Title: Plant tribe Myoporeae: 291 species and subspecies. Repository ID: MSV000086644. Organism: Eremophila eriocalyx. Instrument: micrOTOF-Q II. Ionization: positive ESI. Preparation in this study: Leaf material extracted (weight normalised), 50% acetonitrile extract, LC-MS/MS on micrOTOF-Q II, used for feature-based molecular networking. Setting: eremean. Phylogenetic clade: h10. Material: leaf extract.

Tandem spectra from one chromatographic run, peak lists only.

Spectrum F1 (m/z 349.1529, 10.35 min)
mass/charge    rel_int
-----------------------------
131.085        203
134.109        388
142.078        199
143.086        1000
147.080        210
156.090        286
157.101        797
170.110        245
183.114        290
185.133        621
187.077        503
187.110        230
201.125        231
229.122        507

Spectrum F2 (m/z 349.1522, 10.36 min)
mass/charge    rel_int
-----------------------------
119.086        271
134.110        337
143.086        1000
144.086        193
156.092        220
157.101        750
159.116        197
170.111        341
171.114        187
183.114        338
185.131        612
187.076        393
187.107        256
229.121        406

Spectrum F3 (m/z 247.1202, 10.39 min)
mass/charge    rel_int
-----------------------------
67.053         121
79.051         147
81.069         91
83.050         184
91.052         144
93.070         130
105.072        102
107.087        221
131.086        77
145.101        86
149.058        72
149.095        1000
150.101        172
173.063        143

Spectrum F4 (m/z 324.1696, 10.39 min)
mass/charge    rel_int
-----------------------------
81.071         77
83.052         117
105.069        104
107.085        157
119.085        71
131.093        75
135.081        105
149.096        1000
150.101        144
173.063        112
211.107        72
229.117        138
247.134        536
248.137        85

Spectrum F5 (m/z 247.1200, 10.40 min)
mass/charge    rel_int
-----------------------------
79.055         117
81.067         94
83.049         230
91.057         125
93.070         125
105.069        143
107.085        492
119.086        100
131.084        186
135.081        234
136.086        83
149.096        1000
150.102        130
173.059        120

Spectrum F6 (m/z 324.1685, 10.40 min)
mass/charge    rel_int
-----------------------------
79.061         48
83.048         114
107.087        131
131.085        47
133.064        84
135.078        59
149.096        1000
150.099        103
151.071        75
173.059        103
201.135        73
229.124        143
247.131        571
248.131        70

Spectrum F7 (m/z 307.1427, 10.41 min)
mass/charge    rel_int
-----------------------------
81.067         85
83.047         291
91.059         67
93.070         127
105.070        66
107.086        154
115.054        75
133.058        83
149.097        1000
150.093        81
173.062        89
173.128        109
187.105        91
247.131        163

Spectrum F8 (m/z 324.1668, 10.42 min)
mass/charge    rel_int
-----------------------------
81.073         47
83.048         141
107.085        99
131.084        40
133.066        47
135.080        76
145.064        35
149.096        1000
150.101        101
173.061        51
201.130        66
229.127        84
247.132        431
248.136        87

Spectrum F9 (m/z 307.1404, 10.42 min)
mass/charge    rel_int
-----------------------------
83.051         112
91.052         83
105.072        88
107.086        189
119.084        162
131.090        103
135.083        122
145.063        91
149.096        1000
150.102        183
173.128        88
201.126        204
229.122        107
247.128        240

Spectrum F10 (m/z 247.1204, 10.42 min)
mass/charge    rel_int
-----------------------------
79.054         99
83.050         195
91.054         119
93.071         84
105.070        217
107.086        296
117.069        103
131.087        75
135.080        93
145.064        79
149.096        1000
150.098        154
173.060        65
201.132        64

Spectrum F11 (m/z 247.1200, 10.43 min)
mass/charge    rel_int
-----------------------------
79.055         87
83.048         217
91.052         112
105.070        94
107.085        292
109.064        64
117.071        128
119.085        83
131.087        104
135.081        115
145.065        61
149.096        1000
150.101        99
173.062        86

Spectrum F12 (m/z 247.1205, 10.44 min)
mass/charge    rel_int
-----------------------------
79.052         91
83.049         181
91.053         126
93.070         96
105.068        125
107.047        69
107.085        291
117.070        117
119.085        73
123.079        67
131.086        69
135.080        143
149.096        1000
150.106        111

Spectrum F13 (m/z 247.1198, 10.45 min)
mass/charge    rel_int
-----------------------------
79.057         68
83.049         262
91.056         104
93.068         95
105.070        131
107.086        240
117.069        145
131.084        115
135.080        105
145.063        121
149.063        71
149.096        1000
150.100        173
173.057        66

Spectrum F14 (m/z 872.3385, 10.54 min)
mass/charge    rel_int
-----------------------------
203.108        560
227.097        170
227.131        98
245.117        1000
246.120        173
287.142        109
305.138        454
306.143        159
323.158        405
365.155        703
366.162        175
397.118        479
703.219        401
704.218        180

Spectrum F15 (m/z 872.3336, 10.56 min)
mass/charge    rel_int
-----------------------------
165.048        122
203.105        421
227.104        127
245.115        1000
305.138        699
306.140        156
323.147        315
337.091        133
365.161        927
366.165        164
397.116        516
455.155        159
701.224        115
703.208        278

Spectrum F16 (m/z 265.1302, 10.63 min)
mass/charge    rel_int
-----------------------------
69.070         215
81.070         344
85.029         1000
91.053         332
93.070         544
95.086         224
97.029         267
105.072        361
107.083        266
109.064        227
109.100        319
119.084        418
121.098        203
125.021        174

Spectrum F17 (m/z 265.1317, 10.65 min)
mass/charge    rel_int
-----------------------------
69.068         296
79.052         197
81.069         349
85.029         1000
91.054         384
93.069         404
95.049         244
97.029         285
105.071        355
107.084        296
109.100        485
119.083        327
121.102        197
125.024        184

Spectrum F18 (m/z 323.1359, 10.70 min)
mass/charge    rel_int
-----------------------------
83.013         25
83.049         595
91.052         39
93.068         23
107.046        31
109.064        35
119.056        25
121.061        37
135.079        27
149.094        38
163.133        29
165.055        1000
166.059        102
167.055        32

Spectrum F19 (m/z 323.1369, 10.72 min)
mass/charge    rel_int
-----------------------------
83.049         336
84.053         23
93.068         44
109.074        25
165.055        1000
166.056        146

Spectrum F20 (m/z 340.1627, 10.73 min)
mass/charge    rel_int
-----------------------------
83.048         302
84.052         36
91.056         25
109.065        25
125.034        27
165.054        1000
166.057        139
173.126        31

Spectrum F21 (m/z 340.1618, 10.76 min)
mass/charge    rel_int
-----------------------------
83.049         382
84.057         47
165.054        1000
165.135        35
166.058        103
167.069        32

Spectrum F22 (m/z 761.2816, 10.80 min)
mass/charge    rel_int
-----------------------------
185.101        114
203.102        108
213.087        88
231.106        76
241.083        1000
242.099        83
259.093        184
275.106        72
295.125        74
301.099        116
361.137        98
379.126        74
397.150        88
565.220        101

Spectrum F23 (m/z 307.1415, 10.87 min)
mass/charge    rel_int
-----------------------------
83.049         679
84.052         44
91.053         49
93.070         57
121.098        44
123.078        43
131.086        48
145.064        52
147.082        41
149.096        1000
150.098        103
163.080        52
191.071        72
247.131        151

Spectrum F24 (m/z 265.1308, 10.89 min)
mass/charge    rel_int
-----------------------------
69.069         397
79.054         156
81.070         330
85.028         1000
91.055         269
93.069         328
95.085         154
97.028         193
105.068        359
107.086        273
113.022        172
119.088        141
123.115        159
131.083        199

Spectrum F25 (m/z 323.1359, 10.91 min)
mass/charge    rel_int
-----------------------------
79.051         48
83.049         802
91.053         92
93.066         57
119.047        40
131.085        45
147.081        59
149.095        598
150.095        80
165.055        1000
191.066        39
201.120        65
209.077        40
247.133        235

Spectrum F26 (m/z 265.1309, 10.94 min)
mass/charge    rel_int
-----------------------------
69.069         246
79.053         227
81.070         501
85.028         1000
91.055         268
93.071         521
97.029         244
105.068        423
107.087        328
109.064        210
109.097        251
111.081        197
119.085        255
121.100        161

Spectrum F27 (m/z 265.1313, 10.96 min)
mass/charge    rel_int
-----------------------------
67.054         182
69.070         273
79.052         190
81.069         170
85.027         1000
91.055         314
93.071         343
105.069        231
107.086        225
109.064        162
109.101        190
111.080        161
113.023        178
123.117        156

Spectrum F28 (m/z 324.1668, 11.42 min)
mass/charge    rel_int
-----------------------------
83.049         1000
84.049         66
91.053         72
135.083        71
143.084        62
147.082        52
149.096        809
150.099        112
163.073        86
173.130        52
183.113        71
191.069        128
209.083        58
247.131        320

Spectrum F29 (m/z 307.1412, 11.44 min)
mass/charge    rel_int
-----------------------------
83.049         1000
84.052         81
93.071         35
105.067        39
117.069        59
119.087        40
131.087        34
145.065        77
149.062        41
149.096        797
150.100        82
163.079        36
201.120        46
247.134        139

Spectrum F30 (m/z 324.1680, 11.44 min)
mass/charge    rel_int
-----------------------------
83.049         758
84.053         51
107.085        88
119.086        67
135.079        97
145.069        47
149.096        1000
150.098        112
163.075        62
163.099        47
191.070        81
209.079        55
229.118        47
247.132        397

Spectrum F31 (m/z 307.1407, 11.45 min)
mass/charge    rel_int
-----------------------------
83.049         1000
84.052         63
93.070         58
105.069        70
107.087        48
111.045        47
119.083        53
121.062        51
145.064        54
147.079        49
149.095        953
150.099        97
201.127        49
247.132        117

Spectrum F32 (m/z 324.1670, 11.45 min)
mass/charge    rel_int
-----------------------------
83.049         1000
105.070        61
107.085        77
119.084        98
135.081        92
143.083        61
145.064        66
149.096        993
150.098        133
163.075        62
191.070        82
201.127        84
247.133        501
248.136        131

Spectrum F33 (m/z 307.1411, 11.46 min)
mass/charge    rel_int
-----------------------------
83.049         980
84.053         49
91.052         54
105.070        59
107.084        58
119.086        56
121.063        47
131.084        62
135.082        56
145.065        49
149.060        59
149.096        1000
150.099        87
247.133        148

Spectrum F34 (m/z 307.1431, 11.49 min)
mass/charge    rel_int
-----------------------------
83.049         994
84.053         107
93.068         76
107.086        68
117.072        65
119.085        72
121.066        62
131.089        64
147.080        114
149.096        1000
150.099        151
191.070        77
201.124        66
247.131        188

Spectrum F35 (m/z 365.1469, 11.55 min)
mass/charge    rel_int
-----------------------------
83.048         1000
119.082        60
129.072        83
131.085        61
137.024        73
145.065        185
163.080        105
172.090        63
181.109        65
199.108        122
203.101        68
227.105        70
245.114        339
246.121        83

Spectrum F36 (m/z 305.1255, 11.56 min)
mass/charge    rel_int
-----------------------------
83.048         1000
93.072         87
125.040        75
131.093        89
145.062        95
146.061        93
149.057        129
149.094        401
173.129        93
185.105        79
199.111        139
201.122        76
245.119        112
247.127        163

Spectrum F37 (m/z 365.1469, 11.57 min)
mass/charge    rel_int
-----------------------------
83.049         1000
84.054         64
125.024        55
137.022        50
143.086        67
145.065        154
157.100        70
161.059        98
171.116        65
185.098        66
199.112        102
203.109        47
245.116        485
246.117        54

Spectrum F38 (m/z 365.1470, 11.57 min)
mass/charge    rel_int
-----------------------------
83.048         1000
84.053         49
117.070        41
125.022        41
137.023        50
145.065        118
157.099        68
161.059        81
189.056        48
199.111        79
207.069        45
217.121        87
245.116        449
246.120        105

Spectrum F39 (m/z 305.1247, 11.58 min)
mass/charge    rel_int
-----------------------------
83.048         1000
107.084        65
117.069        49
119.086        45
121.069        45
145.070        76
149.093        224
155.082        50
161.058        79
171.119        57
199.111        73
203.120        45
217.125        70
245.115        127

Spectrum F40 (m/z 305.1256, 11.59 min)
mass/charge    rel_int
-----------------------------
83.049         1000
105.066        84
119.088        52
121.065        59
145.063        228
147.079        53
149.097        167
156.090        56
161.057        55
171.118        84
199.110        117
201.132        52
217.117        83
245.113        71

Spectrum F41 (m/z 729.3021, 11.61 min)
mass/charge    rel_int
-----------------------------
83.048         229
84.053         46
145.068        57
245.117        938
246.119        165
263.127        148
267.086        167
305.138        1000
306.140        147
306.224        80
365.163        365
366.188        83
445.199        58
572.603        58

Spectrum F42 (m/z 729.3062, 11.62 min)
mass/charge    rel_int
-----------------------------
83.048         299
145.065        53
157.060        50
217.119        57
227.110        60
245.115        922
246.122        86
263.126        182
267.084        195
305.139        1000
306.144        185
309.175        61
365.158        402
366.170        74

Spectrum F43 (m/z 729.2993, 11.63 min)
mass/charge    rel_int
-----------------------------
83.050         286
145.065        121
163.078        68
197.076        50
199.224        53
245.114        1000
246.120        137
263.131        144
267.082        173
287.125        50
305.140        953
306.135        203
365.154        293
366.165        75

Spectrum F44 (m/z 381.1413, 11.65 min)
mass/charge    rel_int
-----------------------------
83.049         1000
137.023        62
145.066        151
149.096        83
163.076        66
171.115        71
189.055        52
199.113        108
217.121        79
245.116        846
246.117        79
261.112        87
263.131        58
305.134        88

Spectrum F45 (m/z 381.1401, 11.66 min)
mass/charge    rel_int
-----------------------------
83.049         1000
84.051         52
145.065        135
149.099        71
163.076        67
171.117        61
199.113        109
203.106        64
207.067        61
245.117        653
246.118        92
261.108        95
263.125        57
305.141        54

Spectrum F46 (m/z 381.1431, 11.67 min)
mass/charge    rel_int
-----------------------------
83.049         1000
84.053         42
145.067        86
149.095        87
163.071        43
171.116        53
199.108        98
217.123        46
245.114        469
246.118        61
261.111        131
262.111        44
263.128        53
305.138        62

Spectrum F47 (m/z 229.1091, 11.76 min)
mass/charge    rel_int
-----------------------------
91.055         303
105.070        273
117.070        315
128.062        803
129.070        532
131.085        343
142.079        914
143.085        1000
155.084        698
156.092        684
157.101        593
169.102        339
170.108        496
183.116        290

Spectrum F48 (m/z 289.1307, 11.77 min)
mass/charge    rel_int
-----------------------------
119.085        291
128.063        229
129.069        229
131.087        308
132.093        182
142.077        405
143.085        1000
155.086        252
156.093        245
157.100        401
170.111        335
171.113        184
183.115        191
185.130        216

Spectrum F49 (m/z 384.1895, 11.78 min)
mass/charge    rel_int
-----------------------------
83.048         921
125.096        137
134.109        201
143.086        786
144.090        154
157.100        792
159.080        148
170.108        231
183.116        275
185.134        778
187.076        473
201.131        229
229.119        1000
247.134        243

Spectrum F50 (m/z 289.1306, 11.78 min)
mass/charge    rel_int
-----------------------------
119.085        358
128.063        366
129.070        293
131.087        221
142.078        453
143.086        1000
145.103        214
155.084        289
156.094        290
157.101        476
170.107        473
183.118        252
185.134        294
187.078        394

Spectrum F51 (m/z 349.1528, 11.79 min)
mass/charge    rel_int
-----------------------------
119.084        357
131.087        197
134.108        276
143.086        1000
156.091        220
157.100        821
159.080        185
170.108        414
183.117        285
185.131        660
187.075        543
191.070        189
201.124        186
229.121        480

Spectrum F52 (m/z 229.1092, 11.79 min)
mass/charge    rel_int
-----------------------------
91.053         285
105.070        223
117.069        283
128.062        757
129.068        536
131.085        395
141.069        337
142.077        650
143.085        1000
144.091        232
155.085        601
156.093        478
157.101        554
170.109        492

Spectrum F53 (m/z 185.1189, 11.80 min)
mass/charge    rel_int
-----------------------------
91.055         213
105.070        132
115.052        133
128.063        683
129.070        416
131.085        164
141.069        491
142.078        1000
143.085        613
155.085        807
156.093        444
157.102        371
169.099        138
170.109        431

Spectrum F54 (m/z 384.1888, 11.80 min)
mass/charge    rel_int
-----------------------------
125.098        225
134.110        223
143.085        1000
156.093        196
157.100        868
158.106        187
170.110        226
183.119        204
185.132        675
187.074        458
191.069        243
201.128        231
229.122        962
230.124        262

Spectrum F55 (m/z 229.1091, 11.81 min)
mass/charge    rel_int
-----------------------------
91.054         233
105.070        287
117.069        335
128.062        817
129.069        487
131.085        376
132.092        230
141.070        350
142.077        727
143.085        1000
155.086        595
156.092        535
157.101        534
170.109        611

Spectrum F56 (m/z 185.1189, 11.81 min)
mass/charge    rel_int
-----------------------------
91.052         181
105.070        226
115.054        129
128.062        792
129.070        385
131.083        185
141.070        687
142.078        1000
143.084        517
145.101        147
155.088        650
156.091        508
157.101        310
170.108        559

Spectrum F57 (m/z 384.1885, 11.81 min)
mass/charge    rel_int
-----------------------------
125.096        310
134.108        350
143.085        906
147.081        190
157.101        750
170.108        405
171.081        223
183.118        331
185.133        844
187.077        486
191.069        243
201.128        206
229.122        1000
247.130        230

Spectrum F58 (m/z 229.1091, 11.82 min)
mass/charge    rel_int
-----------------------------
91.054         287
105.069        285
117.069        300
128.062        806
129.068        539
131.086        370
141.070        341
142.078        801
143.085        1000
155.085        572
156.093        479
157.100        574
168.093        251
170.110        504

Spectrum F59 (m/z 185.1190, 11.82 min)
mass/charge    rel_int
-----------------------------
91.054         248
105.070        144
115.054        146
128.063        746
129.069        490
131.086        144
141.070        575
142.077        1000
143.084        456
144.092        120
155.086        883
156.092        498
157.100        372
170.108        606

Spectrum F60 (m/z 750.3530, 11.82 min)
mass/charge    rel_int
-----------------------------
143.086        76
157.100        71
171.080        43
185.132        279
186.136        36
229.122        1000
230.125        133
247.134        55
289.142        705
290.146        112
349.164        261
350.166        58
367.175        33
384.197        29

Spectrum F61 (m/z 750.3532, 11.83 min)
mass/charge    rel_int
-----------------------------
143.086        91
157.101        51
171.081        40
185.132        266
187.073        33
229.122        1000
230.125        126
247.133        50
289.142        632
290.146        114
349.164        259
350.166        50
367.177        34
384.201        46

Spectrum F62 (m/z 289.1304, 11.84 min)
mass/charge    rel_int
-----------------------------
91.053         194
119.084        351
128.061        391
131.084        245
142.077        425
143.085        1000
144.089        202
155.086        206
156.093        292
157.102        583
170.108        354
183.116        270
185.134        324
187.075        280

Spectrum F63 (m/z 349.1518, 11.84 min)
mass/charge    rel_int
-----------------------------
119.086        185
134.108        291
142.079        211
143.086        1000
156.094        229
157.101        714
170.109        328
183.115        207
185.132        625
187.074        427
187.109        238
191.068        185
201.125        177
229.122        467

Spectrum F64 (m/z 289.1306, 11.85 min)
mass/charge    rel_int
-----------------------------
117.071        210
119.085        290
128.062        375
129.070        196
131.084        213
142.077        380
143.085        1000
155.084        269
156.093        253
157.102        548
170.110        392
183.116        203
185.132        265
187.076        257

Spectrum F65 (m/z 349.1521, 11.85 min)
mass/charge    rel_int
-----------------------------
119.086        223
131.087        175
134.110        284
142.078        231
143.086        1000
156.092        189
157.101        730
170.110        354
183.116        287
185.133        587
187.076        432
187.106        226
191.068        204
229.120        385

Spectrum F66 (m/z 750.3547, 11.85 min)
mass/charge    rel_int
-----------------------------
143.085        86
157.103        63
171.081        55
185.132        287
186.136        54
229.121        1000
230.126        132
247.132        56
289.143        674
290.147        125
349.164        275
350.168        44
367.172        32
384.204        36

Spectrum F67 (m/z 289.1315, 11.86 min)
mass/charge    rel_int
-----------------------------
105.069        150
119.085        250
128.063        244
129.070        158
131.084        261
142.079        407
143.086        1000
145.102        158
155.084        174
156.093        231
157.101        531
170.108        309
185.133        282
187.077        288

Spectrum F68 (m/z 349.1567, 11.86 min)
mass/charge    rel_int
-----------------------------
119.085        176
131.087        181
134.109        271
142.078        176
143.086        1000
144.089        168
157.101        768
170.107        445
171.113        180
183.118        228
185.132        608
187.076        319
187.106        239
229.124        406

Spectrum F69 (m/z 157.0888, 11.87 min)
mass/charge    rel_int
-----------------------------
91.058         73
105.067        39
115.056        179
116.060        47
129.070        72
141.070        682
142.076        1000
143.083        63
144.094        39
154.095        44
155.086        98

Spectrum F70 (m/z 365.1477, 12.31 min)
mass/charge    rel_int
-----------------------------
83.049         1000
84.052         77
91.055         82
105.067        98
137.023        100
145.067        191
149.095        91
157.098        106
161.058        133
171.117        97
199.112        148
245.119        455
246.116        75
305.145        75

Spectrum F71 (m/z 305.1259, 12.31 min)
mass/charge    rel_int
-----------------------------
67.053         110
79.054         183
81.072         131
83.049         1000
97.104         144
117.070        157
135.078        232
145.064        206
147.082        106
149.095        123
159.081        193
199.111        112
217.118        126
289.176        118

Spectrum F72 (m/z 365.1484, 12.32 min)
mass/charge    rel_int
-----------------------------
83.049         1000
84.053         62
125.022        49
145.064        162
149.095        64
157.099        67
161.058        93
171.116        85
181.099        50
199.110        69
217.122        69
227.102        56
245.119        346
246.120        81

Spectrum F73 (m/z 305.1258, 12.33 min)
mass/charge    rel_int
-----------------------------
79.057         129
81.071         86
83.048         1000
121.068        79
135.079        108
145.063        190
149.097        128
156.094        86
163.074        79
171.112        131
199.111        125
217.121        117
245.114        142
289.197        86

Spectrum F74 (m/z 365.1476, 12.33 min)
mass/charge    rel_int
-----------------------------
83.049         1000
84.053         76
137.024        53
145.064        158
149.096        61
157.099        45
161.060        67
163.076        50
171.115        73
199.110        114
217.121        73
227.106        47
245.117        385
246.119        80

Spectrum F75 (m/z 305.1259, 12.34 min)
mass/charge    rel_int
-----------------------------
83.049         1000
84.052         71
125.022        57
133.064        49
145.066        237
147.078        65
149.099        94
156.092        55
157.100        49
159.075        54
161.059        66
199.110        90
217.123        51
245.116        115

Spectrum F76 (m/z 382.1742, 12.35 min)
mass/charge    rel_int
-----------------------------
83.049         1000
84.051         47
137.022        63
145.064        197
149.097        81
161.058        54
171.116        64
199.112        98
217.122        67
227.103        52
245.116        717
246.121        125
263.127        65
305.136        99

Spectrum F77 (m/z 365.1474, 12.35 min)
mass/charge    rel_int
-----------------------------
83.049         1000
84.052         54
117.069        40
137.023        63
145.065        155
149.097        71
157.100        58
161.059        53
163.075        47
171.117        78
199.112        80
217.123        54
245.117        461
246.119        70

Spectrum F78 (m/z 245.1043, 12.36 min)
mass/charge    rel_int
-----------------------------
79.054         474
83.049         1000
91.054         669
105.069        627
117.070        451
119.085        537
129.070        493
137.022        340
142.075        320
143.085        547
145.066        309
147.079        302
156.095        393
199.113        333

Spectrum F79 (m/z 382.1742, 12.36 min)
mass/charge    rel_int
-----------------------------
83.049         1000
84.052         65
137.024        46
145.065        208
149.094        64
161.062        52
171.117        63
199.111        94
207.063        49
217.121        62
245.117        753
246.121        131
263.127        54
305.139        77

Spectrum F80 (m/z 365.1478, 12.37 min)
mass/charge    rel_int
-----------------------------
83.049         1000
84.052         53
137.024        76
145.065        140
149.096        68
157.101        47
161.060        48
163.076        38
171.117        60
199.111        83
217.122        55
227.106        45
245.117        425
246.121        62

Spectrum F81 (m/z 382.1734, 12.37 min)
mass/charge    rel_int
-----------------------------
83.049         1000
84.051         67
145.064        191
149.098        65
161.059        65
171.115        73
199.111        96
207.064        58
217.122        66
227.106        43
245.117        723
246.121        123
263.129        61
305.137        86

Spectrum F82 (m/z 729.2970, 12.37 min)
mass/charge    rel_int
-----------------------------
83.049         272
145.066        64
245.116        617
246.122        104
263.127        129
264.129        32
267.085        101
268.089        22
305.137        1000
306.140        184
307.138        27
323.148        22
365.158        205
366.163        56

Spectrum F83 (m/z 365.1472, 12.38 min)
mass/charge    rel_int
-----------------------------
83.049         1000
84.052         56
137.023        59
145.066        161
149.096        70
157.101        40
161.059        46
163.073        42
171.117        71
189.056        37
199.112        89
217.123        55
245.117        463
246.121        66

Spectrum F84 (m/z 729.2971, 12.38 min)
mass/charge    rel_int
-----------------------------
83.048         251
84.052         21
145.065        72
163.072        21
245.117        624
246.121        98
263.128        106
267.085        101
305.138        1000
306.140        184
307.144        29
323.148        21
365.161        192
366.161        41

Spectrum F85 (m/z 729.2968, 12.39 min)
mass/charge    rel_int
-----------------------------
83.049         203
145.064        65
207.066        21
245.117        726
246.124        99
263.125        112
264.130        21
267.086        112
305.138        1000
306.141        191
307.148        25
323.147        25
365.160        188
366.163        55

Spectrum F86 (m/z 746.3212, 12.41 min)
mass/charge    rel_int
-----------------------------
83.049         108
145.063        30
245.118        369
246.117        61
263.127        72
267.088        124
305.138        1000
306.142        229
307.144        24
365.160        935
366.162        231
367.164        27
382.185        117
383.191        24

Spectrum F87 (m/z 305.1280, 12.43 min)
mass/charge    rel_int
-----------------------------
83.049         1000
84.054         65
117.071        54
119.085        69
145.065        206
147.080        56
149.094        86
155.083        46
156.092        57
157.097        83
171.118        76
199.109        121
217.120        57
245.115        103

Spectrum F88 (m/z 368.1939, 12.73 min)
mass/charge    rel_int
-----------------------------
107.084        232
123.045        194
131.083        161
133.101        726
134.109        739
143.086        427
145.100        172
157.099        137
171.079        249
171.113        185
185.136        246
189.094        352
231.137        1000
232.142        174

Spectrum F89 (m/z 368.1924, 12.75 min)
mass/charge    rel_int
-----------------------------
81.070         176
105.068        208
107.086        157
123.044        230
133.101        639
134.108        939
143.085        308
145.100        255
171.077        263
185.130        323
189.091        346
213.127        277
231.139        1000
232.143        177

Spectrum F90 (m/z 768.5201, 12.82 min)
mass/charge    rel_int
-----------------------------
376.258        1000
377.256        229
393.284        910
394.282        285
395.278        61
464.826        53

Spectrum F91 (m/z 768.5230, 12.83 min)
mass/charge    rel_int
-----------------------------
259.996        30
376.159        26
376.257        1000
376.408        35
377.259        271
377.377        46
378.258        38
379.244        32
393.283        775
394.286        156
395.269        42
434.650        28
734.293        29
